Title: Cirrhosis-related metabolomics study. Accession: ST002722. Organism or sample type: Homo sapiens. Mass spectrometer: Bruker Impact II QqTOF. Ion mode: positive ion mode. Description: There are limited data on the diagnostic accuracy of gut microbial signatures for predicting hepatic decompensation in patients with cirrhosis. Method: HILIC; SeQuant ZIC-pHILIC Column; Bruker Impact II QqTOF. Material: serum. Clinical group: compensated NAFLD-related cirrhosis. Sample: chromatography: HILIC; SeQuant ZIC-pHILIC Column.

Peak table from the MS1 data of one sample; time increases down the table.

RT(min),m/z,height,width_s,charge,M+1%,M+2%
18.14,666.970,1.0e3,23,-,-,-
18.14,436.970,6.2e2,23,-,-,-
18.14,654.977,6.0e2,17,-,-,-
18.19,502.958,1.5e3,30,-,-,-
18.19,584.962,1.4e3,20,-,-,-
18.19,682.940,1.3e3,24,-,-,-
18.19,764.946,1.1e3,23,-,-,-
18.19,876.934,1.0e3,20,-,-,-
18.19,846.946,1.0e3,15,-,-,-
18.19,728.943,7.7e2,18,-,-,-
18.19,704.946,5.7e2,15,-,-,-
18.23,712.930,2.0e3,17,-,-,-
18.23,188.959,2.0e3,36,-,-,-
18.23,368.941,1.5e3,26,-,-,-
18.23,550.917,1.1e3,25,-,-,-
18.23,420.954,9.7e2,30,-,-,-
18.23,272.963,6.2e2,33,-,-,-
18.28,518.930,2.0e3,27,-,-,-
18.28,578.911,1.9e3,22,-,-,-
18.28,600.934,1.3e3,27,-,-,-
18.28,728.899,1.2e3,21,-,-,-
18.28,698.914,1.1e3,24,-,-,-
18.28,742.916,1.1e3,19,-,-,-
18.28,780.915,1.1e3,19,-,-,-
18.28,256.946,5.5e2,18,-,-,-
18.33,660.916,1.7e3,22,-,-,-
18.33,646.899,1.7e3,25,-,-,-
18.33,204.933,1.7e3,27,-,-,-
18.33,318.926,1.5e3,26,-,-,-
18.33,616.911,1.4e3,22,-,-,-
18.33,384.955,1.2e3,27,-,-,-
18.33,436.928,1.0e3,29,-,-,-
18.33,714.894,7.7e2,19,-,-,-
18.33,566.896,7.3e2,16,-,-,-
18.33,824.916,7.0e2,12,-,-,-
18.33,288.936,7.0e2,27,-,-,-
18.33,536.903,6.9e2,13,-,-,-
18.33,618.906,5.0e2,13,-,-,-
18.38,564.895,2.0e3,20,-,-,-
18.38,534.906,1.7e3,19,-,-,-
18.38,496.908,1.5e3,23,-,-,-
18.38,468.915,9.8e2,22,-,-,-
18.38,580.869,9.3e2,15,-,-,-
18.38,744.879,8.3e2,15,-,-,-
18.38,580.910,8.2e2,21,-,-,-
18.38,520.890,5.8e2,13,-,-,-
18.38,602.892,4.5e2,10,-,-,-
18.43,482.892,1.4e3,18,-,-,-
18.43,384.915,1.3e3,21,-,-,-
18.43,452.903,1.1e3,22,-,-,-
18.43,400.929,9.7e2,22,-,-,-
18.43,332.900,9.2e2,23,-,-,-
18.43,632.885,8.7e2,19,-,-,-
18.43,662.868,6.2e2,13,-,-,-
18.43,730.859,5.0e2,10,-,-,-
18.45,156.048,2.2e3,42,-,-,-
18.45,550.881,1.2e3,18,-,-,-
18.45,140.941,9.4e2,19,-,-,-
18.49,414.904,1.1e3,19,-,-,-
18.49,236.921,9.0e2,12,-,-,-
18.50,304.909,8.1e2,23,-,-,-
18.50,400.888,7.4e2,15,-,-,-
18.50,284.168,5.3e2,12,-,-,-
18.50,566.855,5.3e2,8,-,-,-
18.50,220.908,9.8e2,23,-,-,-
18.50,318.885,8.5e2,15,-,-,-
18.53,124.928,1.4e3,25,-,-,-
18.53,288.895,7.8e2,20,-,-,-
18.55,520.890,4.0e2,3,-,-,-
18.55,114.071,6.9e2,9,-,-,-
18.55,82.030,5.4e2,3,-,-,-
18.56,254.990,4.8e2,3,-,-,-
18.59,366.983,8.5e2,4,-,-,-
18.59,272.920,7.4e2,8,-,-,-
18.63,286.936,1.1e3,7,-,-,-
18.64,90.981,6.2e2,13,-,-,-
18.64,269.008,5.9e2,3,-,-,-
18.70,175.033,5.5e2,4,-,-,-
18.71,315.236,6.4e2,6,-,-,-
18.71,173.990,5.1e2,9,-,-,-
18.73,82.030,7.6e2,8,-,-,-
18.75,246.212,9.8e2,10,-,-,-
18.76,159.002,5.4e2,7,-,-,-
18.82,157.022,1.1e3,17,-,-,-
18.90,175.034,7.9e2,10,-,-,-
18.90,73.068,4.5e2,4,-,-,-
18.90,173.991,4.2e2,5,-,-,-
18.93,112.900,5.5e2,12,-,-,-
19.02,177.012,5.4e2,3,-,-,-
19.04,159.002,5.1e2,5,-,-,-
19.04,90.980,5.0e2,3,-,-,-
19.08,73.069,4.8e2,3,-,-,-
19.10,187.001,5.1e2,4,-,-,-
19.13,172.994,4.5e2,6,-,-,-
19.16,82.030,9.2e2,30,-,-,-
19.16,159.002,6.3e2,6,-,-,-
19.18,187.001,8.6e2,2,-,-,-
19.18,120.971,7.2e2,3,-,-,-
19.19,277.020,4.4e2,3,-,-,-
19.19,90.980,4.9e2,3,-,-,-
